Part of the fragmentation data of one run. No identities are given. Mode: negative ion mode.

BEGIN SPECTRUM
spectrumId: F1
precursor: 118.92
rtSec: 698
# mz,Height %
100.93,66.7
118.91,18.6
118.92,100.0
END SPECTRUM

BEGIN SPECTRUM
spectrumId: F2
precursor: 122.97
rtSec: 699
# mz,Height %
122.97,100.0
END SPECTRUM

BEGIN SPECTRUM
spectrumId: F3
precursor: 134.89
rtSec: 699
# mz,Height %
134.90,100.0
END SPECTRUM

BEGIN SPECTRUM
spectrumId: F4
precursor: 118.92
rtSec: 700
# mz,Height %
100.93,21.1
118.92,100.0
END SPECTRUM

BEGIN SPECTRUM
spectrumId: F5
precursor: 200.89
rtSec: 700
# mz,Height %
100.97,100.0
200.89,72.7
END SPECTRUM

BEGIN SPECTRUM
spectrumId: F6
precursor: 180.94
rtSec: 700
# mz,Height %
122.97,40.0
160.94,100.0
161.93,26.0
END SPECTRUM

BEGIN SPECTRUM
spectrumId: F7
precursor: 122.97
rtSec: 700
# mz,Height %
122.97,100.0
END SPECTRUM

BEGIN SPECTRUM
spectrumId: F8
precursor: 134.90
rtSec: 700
# mz,Height %
134.90,100.0
END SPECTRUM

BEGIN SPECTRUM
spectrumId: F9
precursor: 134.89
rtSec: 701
# mz,Height %
134.90,100.0
END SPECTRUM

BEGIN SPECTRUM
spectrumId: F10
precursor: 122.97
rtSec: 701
# mz,Height %
122.97,100.0
END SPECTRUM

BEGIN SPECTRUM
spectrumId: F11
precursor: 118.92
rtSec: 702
# mz,Height %
100.93,42.5
102.93,19.6
118.92,100.0
END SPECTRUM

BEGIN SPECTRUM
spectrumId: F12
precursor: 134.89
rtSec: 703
# mz,Height %
134.90,100.0
END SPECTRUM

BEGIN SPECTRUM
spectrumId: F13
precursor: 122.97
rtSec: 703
# mz,Height %
122.97,100.0
END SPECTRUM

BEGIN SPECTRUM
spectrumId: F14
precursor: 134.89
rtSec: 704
# mz,Height %
122.38,15.1
134.90,100.0
END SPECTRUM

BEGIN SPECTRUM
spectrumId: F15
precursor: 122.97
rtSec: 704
# mz,Height %
122.97,100.0
END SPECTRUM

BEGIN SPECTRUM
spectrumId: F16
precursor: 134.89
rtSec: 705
# mz,Height %
134.90,100.0
END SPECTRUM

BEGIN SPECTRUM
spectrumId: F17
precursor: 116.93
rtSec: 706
# mz,Height %
100.93,40.5
116.93,100.0
END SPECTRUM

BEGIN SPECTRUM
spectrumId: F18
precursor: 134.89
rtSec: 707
# mz,Height %
134.90,100.0
END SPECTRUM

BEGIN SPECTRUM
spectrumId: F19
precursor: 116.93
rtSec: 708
# mz,Height %
100.93,43.9
116.93,100.0
116.94,23.3
END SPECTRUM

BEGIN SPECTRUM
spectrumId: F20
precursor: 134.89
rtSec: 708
# mz,Height %
100.93,13.8
134.89,100.0
END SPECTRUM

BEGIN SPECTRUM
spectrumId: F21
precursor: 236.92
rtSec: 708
# mz,Height %
216.91,100.0
END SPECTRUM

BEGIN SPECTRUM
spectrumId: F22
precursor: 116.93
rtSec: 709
# mz,Height %
100.93,34.2
116.93,100.0
END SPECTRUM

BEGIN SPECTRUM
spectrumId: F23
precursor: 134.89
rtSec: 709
# mz,Height %
134.89,100.0
END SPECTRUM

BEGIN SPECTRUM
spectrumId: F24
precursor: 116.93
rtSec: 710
# mz,Height %
100.93,79.0
116.93,100.0
END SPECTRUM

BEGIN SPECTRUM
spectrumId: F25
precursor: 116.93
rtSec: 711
# mz,Height %
100.93,22.5
116.93,100.0
END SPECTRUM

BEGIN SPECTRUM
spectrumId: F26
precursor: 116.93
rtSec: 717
# mz,Height %
100.93,47.0
116.93,100.0
END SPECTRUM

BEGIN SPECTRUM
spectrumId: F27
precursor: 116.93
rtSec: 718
# mz,Height %
100.93,82.5
116.93,100.0
END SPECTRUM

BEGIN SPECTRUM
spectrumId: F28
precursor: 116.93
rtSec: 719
# mz,Height %
100.93,39.9
116.93,100.0
END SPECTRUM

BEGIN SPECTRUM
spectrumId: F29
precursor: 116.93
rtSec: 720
# mz,Height %
100.93,68.0
116.93,100.0
END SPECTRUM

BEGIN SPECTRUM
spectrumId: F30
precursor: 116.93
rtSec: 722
# mz,Height %
100.93,63.3
116.93,100.0
END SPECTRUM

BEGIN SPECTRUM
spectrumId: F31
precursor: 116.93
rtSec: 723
# mz,Height %
100.93,26.6
116.93,100.0
END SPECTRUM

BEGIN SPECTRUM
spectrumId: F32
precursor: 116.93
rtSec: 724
# mz,Height %
100.93,76.6
116.93,100.0
END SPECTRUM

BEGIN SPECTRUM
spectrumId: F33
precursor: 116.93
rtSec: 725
# mz,Height %
100.90,5.1
100.93,15.2
116.93,100.0
END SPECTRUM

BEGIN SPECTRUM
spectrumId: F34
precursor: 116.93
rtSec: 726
# mz,Height %
100.93,76.8
116.93,100.0
END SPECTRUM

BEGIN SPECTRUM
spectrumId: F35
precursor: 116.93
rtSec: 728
# mz,Height %
100.93,91.4
116.93,100.0
END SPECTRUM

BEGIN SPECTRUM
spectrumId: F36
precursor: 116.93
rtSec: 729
# mz,Height %
100.93,33.9
116.93,100.0
END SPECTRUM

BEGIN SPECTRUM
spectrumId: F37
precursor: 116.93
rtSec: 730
# mz,Height %
100.93,45.7
116.93,100.0
END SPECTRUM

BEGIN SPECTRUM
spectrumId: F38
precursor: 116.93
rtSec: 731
# mz,Height %
100.93,38.5
116.93,100.0
END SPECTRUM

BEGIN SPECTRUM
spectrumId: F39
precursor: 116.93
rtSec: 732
# mz,Height %
100.92,37.1
116.93,100.0
END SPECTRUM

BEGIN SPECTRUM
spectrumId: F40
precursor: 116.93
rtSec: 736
# mz,Height %
100.93,52.3
116.93,100.0
END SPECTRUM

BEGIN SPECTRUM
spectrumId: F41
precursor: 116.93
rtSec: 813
# mz,Height %
100.93,34.7
116.93,100.0
END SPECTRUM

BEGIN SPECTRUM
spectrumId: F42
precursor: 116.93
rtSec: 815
# mz,Height %
100.93,37.4
116.93,100.0
END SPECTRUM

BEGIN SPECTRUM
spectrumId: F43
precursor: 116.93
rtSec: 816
# mz,Height %
100.93,47.9
116.93,100.0
END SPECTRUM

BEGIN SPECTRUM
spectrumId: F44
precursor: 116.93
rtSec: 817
# mz,Height %
100.93,40.2
116.93,100.0
END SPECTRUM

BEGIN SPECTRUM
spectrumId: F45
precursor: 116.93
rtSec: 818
# mz,Height %
100.93,31.0
116.93,100.0
END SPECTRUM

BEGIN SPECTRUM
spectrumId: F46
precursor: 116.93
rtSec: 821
# mz,Height %
100.93,55.1
116.93,100.0
END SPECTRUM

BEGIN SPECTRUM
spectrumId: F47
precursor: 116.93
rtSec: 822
# mz,Height %
100.93,15.7
116.93,100.0
END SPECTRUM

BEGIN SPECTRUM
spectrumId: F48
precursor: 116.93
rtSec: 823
# mz,Height %
100.93,28.5
116.93,100.0
END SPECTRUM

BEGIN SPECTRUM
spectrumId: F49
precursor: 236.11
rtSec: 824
# mz,Height %
116.93,86.0
138.91,100.0
END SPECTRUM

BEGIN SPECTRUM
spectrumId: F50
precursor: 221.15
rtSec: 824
# mz,Height %
156.92,100.0
221.07,73.3
END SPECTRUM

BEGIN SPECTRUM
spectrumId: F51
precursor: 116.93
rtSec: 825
# mz,Height %
100.93,23.1
100.94,7.7
116.93,100.0
END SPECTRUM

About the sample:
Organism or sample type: Asparagopsis taxiformis
Mass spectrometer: Bruker timsTOF
Preparation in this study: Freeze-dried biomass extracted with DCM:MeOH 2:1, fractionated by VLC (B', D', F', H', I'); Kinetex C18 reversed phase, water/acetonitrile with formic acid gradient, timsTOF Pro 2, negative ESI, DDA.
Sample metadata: time: Fall; material: gametophyte thalli; sampling year: 2021; site: Shikmona
Title: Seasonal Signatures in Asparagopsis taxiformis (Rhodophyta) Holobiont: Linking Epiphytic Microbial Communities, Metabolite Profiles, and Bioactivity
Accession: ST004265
